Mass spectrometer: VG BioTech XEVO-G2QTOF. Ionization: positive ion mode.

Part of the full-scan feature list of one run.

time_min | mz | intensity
2.34 | 140.070 | 1.8e2
2.34 | 128.951 | 4.7e2
2.34 | 184.982 | 2.2e2
2.34 | 159.967 | 1.3e2
2.34 | 449.217 | 1.3e2
2.35 | 136.113 | 1.4e2
2.36 | 365.188 | 2.3e2
2.36 | 199.988 | 2.1e2
2.36 | 130.009 | 1.7e2
2.36 | 158.002 | 3.8e2
2.36 | 382.176 | 2.4e2
2.36 | 382.192 | 2.2e2
2.37 | 605.232 | 4.3e2
2.37 | 227.102 | 4.0e2
2.37 | 182.986 | 4.0e2
2.37 | 130.006 | 2.3e2
2.37 | 110.018 | 3.1e2
2.37 | 197.080 | 1.7e2
2.38 | 171.992 | 3.7e2
2.38 | 112.018 | 1.5e2
2.38 | 359.091 | 1.5e2
2.38 | 382.182 | 3.3e2
2.38 | 181.052 | 2.6e2
2.38 | 179.048 | 1.4e2
2.39 | 382.188 | 3.3e2
2.39 | 111.019 | 3.0e2
2.39 | 307.085 | 1.5e2
2.39 | 89.505 | 1.5e2
2.39 | 619.250 | 2.5e2
2.39 | 426.027 | 2.2e2
2.39 | 113.966 | 1.8e2
2.39 | 242.979 | 1.7e2
2.39 | 181.086 | 1.4e2
2.39 | 338.180 | 1.4e2
2.40 | 169.975 | 3.7e2
2.40 | 371.087 | 3.4e2
2.40 | 196.096 | 2.0e2
2.40 | 181.044 | 1.8e2
2.40 | 131.071 | 1.8e2
2.40 | 112.076 | 1.6e2
2.40 | 356.106 | 1.6e2
2.40 | 165.053 | 1.3e2
2.40 | 193.070 | 4.5e2
2.40 | 182.983 | 3.8e2
2.40 | 411.075 | 2.9e2
2.40 | 139.039 | 2.5e2
2.40 | 169.049 | 2.3e2
2.40 | 171.061 | 1.6e2
2.41 | 373.119 | 3.5e2
2.41 | 111.043 | 2.1e2
2.42 | 202.107 | 4.3e2
2.42 | 157.048 | 3.5e2
2.42 | 331.080 | 2.5e2
2.42 | 184.095 | 2.1e2
2.42 | 157.134 | 1.6e2
2.42 | 308.087 | 1.3e2
2.42 | 221.124 | 4.8e2
2.42 | 175.059 | 3.4e2
2.42 | 147.042 | 2.8e2
2.42 | 299.137 | 1.3e2
2.43 | 249.121 | 3.6e2
2.43 | 372.098 | 1.3e2
2.45 | 709.193 | 3.9e2
2.45 | 112.075 | 2.6e2
2.45 | 356.100 | 1.8e2
2.45 | 186.115 | 1.6e2
2.45 | 606.246 | 1.5e2
2.45 | 156.966 | 1.4e2
2.45 | 130.004 | 1.4e2
2.45 | 147.929 | 1.3e2
2.48 | 153.054 | 2.9e2
2.48 | 516.220 | 2.7e2
2.48 | 353.084 | 2.3e2
2.48 | 606.235 | 1.8e2
2.48 | 158.002 | 3.9e2
2.48 | 129.018 | 2.6e2
2.48 | 372.219 | 1.9e2
2.48 | 166.087 | 1.8e2
2.48 | 387.090 | 1.6e2
2.49 | 605.243 | 3.7e2
2.49 | 321.145 | 2.1e2
2.49 | 147.067 | 1.6e2
2.49 | 151.039 | 1.5e2
2.49 | 309.093 | 1.4e2
2.49 | 211.098 | 1.3e2
2.49 | 727.220 | 1.3e2
2.49 | 181.052 | 1.4e2
2.50 | 112.073 | 2.2e2
2.50 | 129.023 | 1.3e2
2.50 | 193.067 | 2.2e2
2.50 | 116.071 | 1.4e2
2.50 | 140.070 | 1.2e2
2.51 | 141.959 | 4.3e2
2.51 | 127.038 | 1.4e2
2.51 | 646.260 | 1.7e2
2.51 | 153.091 | 1.6e2
2.52 | 147.045 | 3.8e2
2.52 | 218.115 | 2.1e2
2.53 | 229.158 | 1.3e2
2.53 | 339.153 | 1.3e2
2.53 | 171.994 | 3.6e2
2.53 | 954.361 | 3.2e2
2.53 | 154.989 | 2.1e2
2.53 | 130.007 | 1.5e2
2.53 | 159.964 | 1.5e2
2.53 | 371.092 | 1.4e2
2.54 | 186.956 | 4.2e2
2.54 | 954.329 | 3.2e2
2.54 | 179.032 | 2.3e2
2.54 | 148.060 | 1.7e2
2.54 | 111.982 | 1.3e2
2.55 | 954.343 | 3.2e2
2.55 | 169.978 | 3.1e2
2.55 | 139.001 | 2.2e2
2.55 | 178.050 | 1.8e2
2.55 | 171.150 | 1.8e2
2.55 | 184.987 | 1.3e2
2.55 | 147.029 | 1.3e2
2.56 | 213.075 | 4.0e2
2.56 | 137.059 | 3.5e2
2.56 | 212.072 | 1.3e2
2.57 | 139.037 | 3.9e2
2.57 | 646.251 | 1.5e2
2.57 | 149.935 | 1.4e2
2.58 | 319.131 | 1.6e2
2.59 | 314.178 | 2.4e2
2.59 | 160.094 | 1.5e2
2.59 | 105.068 | 1.4e2
2.59 | 129.019 | 1.4e2
2.59 | 117.090 | 1.2e2
2.62 | 792.306 | 2.1e2
2.62 | 158.115 | 1.7e2
2.63 | 146.119 | 4.2e2
2.63 | 258.139 | 1.8e2
2.63 | 98.984 | 1.4e2
2.63 | 202.953 | 3.7e2
2.63 | 229.155 | 2.2e2
2.63 | 115.075 | 1.9e2
2.63 | 792.282 | 1.6e2
2.63 | 984.376 | 1.5e2
2.63 | 207.066 | 1.5e2
2.63 | 182.985 | 3.1e2
2.63 | 113.964 | 2.5e2
2.64 | 141.956 | 3.8e2
2.64 | 474.110 | 2.8e2
2.64 | 158.005 | 2.2e2
2.64 | 147.062 | 1.3e2
2.65 | 137.060 | 4.3e2
2.65 | 186.959 | 2.5e2
2.65 | 501.127 | 1.9e2
2.65 | 239.149 | 1.9e2
2.66 | 763.122 | 3.7e2
2.66 | 801.138 | 1.7e2
2.66 | 727.228 | 1.4e2
2.66 | 169.982 | 1.2e2
2.68 | 1417.414 | 3.0e2
2.68 | 659.157 | 3.0e2
2.68 | 1416.377 | 2.1e2
2.68 | 721.162 | 2.0e2
2.70 | 235.142 | 4.9e2
2.70 | 706.157 | 3.3e2
2.70 | 735.150 | 3.2e2
2.70 | 734.140 | 1.7e2
2.70 | 801.108 | 1.6e2
2.70 | 357.104 | 1.4e2
2.70 | 533.136 | 1.3e2
2.71 | 287.121 | 1.6e2
2.71 | 761.102 | 1.4e2
2.75 | 749.162 | 2.1e2
2.75 | 533.128 | 2.0e2
2.75 | 718.112 | 1.8e2
2.75 | 171.994 | 1.4e2
2.75 | 181.047 | 1.3e2
2.75 | 157.046 | 1.3e2
2.77 | 809.115 | 2.9e2
2.77 | 727.242 | 2.3e2
2.77 | 154.993 | 1.8e2
2.77 | 394.590 | 1.3e2
2.78 | 661.181 | 3.7e2
2.78 | 780.117 | 2.0e2
2.78 | 447.160 | 1.4e2
2.79 | 660.156 | 3.4e2
2.79 | 727.210 | 3.4e2
2.79 | 345.135 | 3.1e2
2.79 | 749.143 | 1.5e2
2.81 | 914.306 | 4.1e2
2.81 | 808.101 | 3.2e2
2.82 | 658.156 | 3.4e2
2.82 | 132.081 | 2.2e2
2.83 | 912.268 | 2.5e2
2.83 | 519.158 | 2.4e2
2.83 | 519.128 | 1.8e2
2.83 | 202.959 | 1.2e2
2.85 | 382.061 | 3.8e2
2.85 | 356.101 | 2.3e2
2.85 | 381.554 | 2.1e2
2.85 | 1417.346 | 1.8e2
2.85 | 535.143 | 1.8e2
2.85 | 313.075 | 1.7e2
2.85 | 709.135 | 1.3e2
2.88 | 726.239 | 4.6e2
2.88 | 734.644 | 4.0e2
2.88 | 736.137 | 3.3e2
2.88 | 659.151 | 3.1e2
2.88 | 595.255 | 2.6e2
2.88 | 689.166 | 2.6e2
2.88 | 149.931 | 2.1e2
2.88 | 245.080 | 1.9e2
2.88 | 748.147 | 1.8e2
2.88 | 734.137 | 1.8e2
2.88 | 1091.257 | 1.5e2
2.88 | 147.932 | 1.5e2
2.88 | 663.179 | 1.3e2
2.90 | 723.177 | 4.5e2
2.90 | 724.195 | 4.1e2
2.90 | 721.166 | 3.7e2
2.90 | 531.114 | 3.4e2
2.90 | 745.145 | 2.4e2
2.90 | 601.079 | 1.7e2
2.90 | 760.106 | 1.4e2
2.90 | 141.089 | 1.3e2
2.92 | 469.105 | 2.1e2
2.92 | 485.098 | 1.4e2
2.94 | 339.052 | 3.4e2
2.94 | 721.152 | 2.5e2
2.94 | 659.166 | 2.0e2
2.97 | 692.182 | 4.3e2
2.97 | 157.049 | 3.4e2
2.97 | 393.064 | 3.2e2
2.97 | 449.044 | 1.7e2
2.97 | 130.008 | 1.5e2
2.98 | 327.111 | 4.1e2
2.98 | 370.088 | 2.4e2
2.98 | 175.064 | 1.5e2
2.98 | 487.134 | 1.4e2
3.01 | 110.020 | 4.6e2
3.01 | 171.991 | 2.4e2
3.01 | 202.953 | 2.0e2
3.01 | 153.126 | 1.7e2
3.02 | 225.149 | 2.2e2
3.02 | 153.090 | 1.8e2
3.02 | 111.983 | 1.3e2
3.03 | 261.127 | 4.3e2
3.03 | 158.002 | 3.4e2
3.03 | 365.137 | 2.6e2
3.03 | 487.120 | 1.7e2
3.03 | 724.185 | 1.4e2
3.04 | 197.081 | 3.2e2
3.04 | 130.159 | 3.2e2
3.04 | 182.990 | 1.6e2
3.05 | 408.016 | 1.7e2
3.07 | 601.081 | 4.1e2
3.07 | 145.062 | 4.1e2
3.07 | 145.068 | 3.5e2
3.07 | 270.005 | 3.1e2
3.07 | 499.134 | 2.0e2
3.07 | 129.053 | 2.0e2
3.07 | 487.127 | 1.8e2
3.09 | 354.088 | 4.7e2
3.09 | 135.044 | 4.6e2
3.09 | 139.040 | 2.3e2
3.09 | 111.043 | 1.8e2
3.09 | 180.041 | 1.8e2
3.09 | 914.708 | 1.5e2
3.11 | 737.150 | 4.0e2
3.11 | 728.671 | 3.2e2
3.11 | 731.186 | 1.8e2
3.15 | 461.230 | 4.5e2
3.15 | 246.042 | 1.6e2
3.17 | 517.127 | 3.4e2
3.17 | 288.020 | 2.7e2
3.17 | 498.012 | 2.1e2
3.17 | 154.990 | 1.7e2
3.18 | 693.206 | 4.3e2
3.18 | 559.101 | 3.9e2
3.18 | 354.101 | 3.8e2
3.18 | 724.206 | 2.3e2
3.18 | 153.091 | 2.1e2
3.18 | 288.015 | 2.0e2
3.19 | 325.073 | 4.8e2
3.19 | 270.009 | 3.1e2
3.19 | 128.953 | 1.6e2
3.19 | 153.087 | 1.4e2
3.21 | 443.220 | 3.8e2
3.21 | 454.022 | 3.0e2
3.21 | 723.172 | 2.0e2
3.22 | 229.156 | 3.5e2
3.22 | 167.106 | 2.3e2
3.23 | 440.148 | 4.1e2
3.23 | 484.207 | 2.6e2
3.23 | 535.154 | 2.3e2
3.23 | 449.041 | 2.2e2
3.23 | 225.155 | 2.2e2
3.23 | 692.171 | 1.7e2
3.23 | 165.092 | 1.4e2
3.23 | 705.179 | 2.0e2
3.23 | 185.120 | 1.4e2
3.24 | 225.146 | 3.3e2
3.24 | 675.204 | 2.2e2
3.24 | 472.251 | 1.8e2
3.25 | 694.207 | 1.5e2
3.25 | 202.949 | 1.5e2
3.25 | 422.147 | 1.3e2
3.28 | 141.958 | 3.1e2
3.28 | 147.120 | 2.7e2
3.28 | 91.053 | 1.6e2
3.28 | 85.028 | 1.3e2
3.29 | 448.209 | 3.0e2
3.29 | 127.038 | 2.4e2
3.29 | 446.204 | 2.4e2
3.29 | 153.092 | 1.6e2
3.29 | 183.101 | 1.5e2
3.29 | 97.029 | 1.4e2
3.30 | 89.506 | 1.3e2
3.30 | 724.192 | 1.3e2
3.31 | 130.008 | 1.3e2
3.32 | 158.001 | 3.8e2
3.32 | 163.073 | 3.2e2
3.32 | 131.051 | 2.9e2
3.32 | 127.075 | 2.5e2
3.32 | 133.063 | 1.9e2
3.32 | 193.088 | 1.9e2
3.32 | 171.991 | 1.7e2
3.32 | 205.095 | 1.3e2
3.34 | 395.074 | 4.1e2
3.34 | 169.977 | 2.3e2
3.34 | 518.131 | 1.4e2
3.35 | 408.638 | 4.4e2
3.35 | 399.630 | 3.6e2
3.35 | 747.191 | 3.2e2
3.35 | 410.035 | 2.3e2
3.35 | 209.118 | 2.3e2
3.35 | 191.144 | 1.9e2
3.35 | 955.289 | 1.9e2
3.35 | 160.095 | 1.8e2
3.35 | 147.930 | 1.4e2
3.36 | 707.189 | 4.8e2
3.36 | 130.966 | 3.6e2
3.36 | 256.152 | 3.0e2
3.36 | 470.142 | 2.9e2
3.36 | 227.128 | 2.9e2
3.36 | 194.059 | 2.7e2
3.36 | 154.993 | 1.8e2
3.36 | 113.963 | 1.6e2
3.36 | 708.172 | 1.3e2
3.36 | 148.062 | 1.3e2
3.37 | 175.147 | 3.9e2
3.37 | 747.156 | 2.2e2
3.37 | 171.103 | 1.6e2
3.38 | 357.110 | 3.8e2
3.38 | 374.074 | 3.8e2
3.38 | 515.107 | 2.3e2
3.38 | 288.013 | 2.1e2
3.38 | 160.099 | 2.0e2
3.42 | 707.180 | 4.9e2
3.42 | 129.054 | 3.7e2
3.42 | 731.188 | 3.0e2
3.42 | 1117.198 | 2.3e2
3.42 | 369.081 | 2.2e2
3.42 | 375.068 | 2.0e2
3.42 | 655.701 | 1.9e2
3.42 | 707.159 | 1.5e2
3.42 | 177.015 | 1.3e2
3.44 | 270.006 | 3.1e2
3.44 | 871.219 | 1.5e2
3.44 | 534.194 | 1.4e2
3.45 | 323.125 | 3.4e2
3.45 | 141.960 | 2.3e2
3.45 | 324.134 | 1.4e2
3.47 | 611.164 | 4.7e2
3.47 | 147.116 | 3.1e2
3.47 | 165.126 | 3.1e2
3.47 | 113.059 | 2.4e2
3.47 | 342.148 | 2.0e2
3.47 | 165.091 | 1.8e2
3.47 | 121.102 | 1.7e2
3.47 | 754.181 | 1.4e2
3.48 | 515.126 | 3.7e2
3.48 | 325.074 | 3.5e2
3.48 | 95.086 | 2.9e2
3.48 | 123.081 | 2.9e2
3.48 | 611.148 | 2.7e2
3.48 | 373.128 | 2.5e2
3.48 | 119.084 | 2.4e2
3.48 | 399.631 | 1.9e2
3.50 | 427.172 | 1.8e2
3.50 | 151.111 | 1.6e2
3.55 | 237.190 | 3.8e2
3.55 | 209.119 | 1.9e2
3.55 | 517.126 | 1.6e2
3.57 | 175.147 | 4.6e2
3.57 | 216.123 | 2.4e2
3.57 | 179.031 | 2.2e2
3.57 | 338.089 | 1.4e2
3.58 | 173.130 | 2.4e2
3.58 | 354.090 | 2.2e2
3.58 | 470.146 | 2.1e2
3.59 | 207.067 | 3.1e2
3.59 | 205.086 | 2.5e2
3.59 | 219.110 | 2.3e2
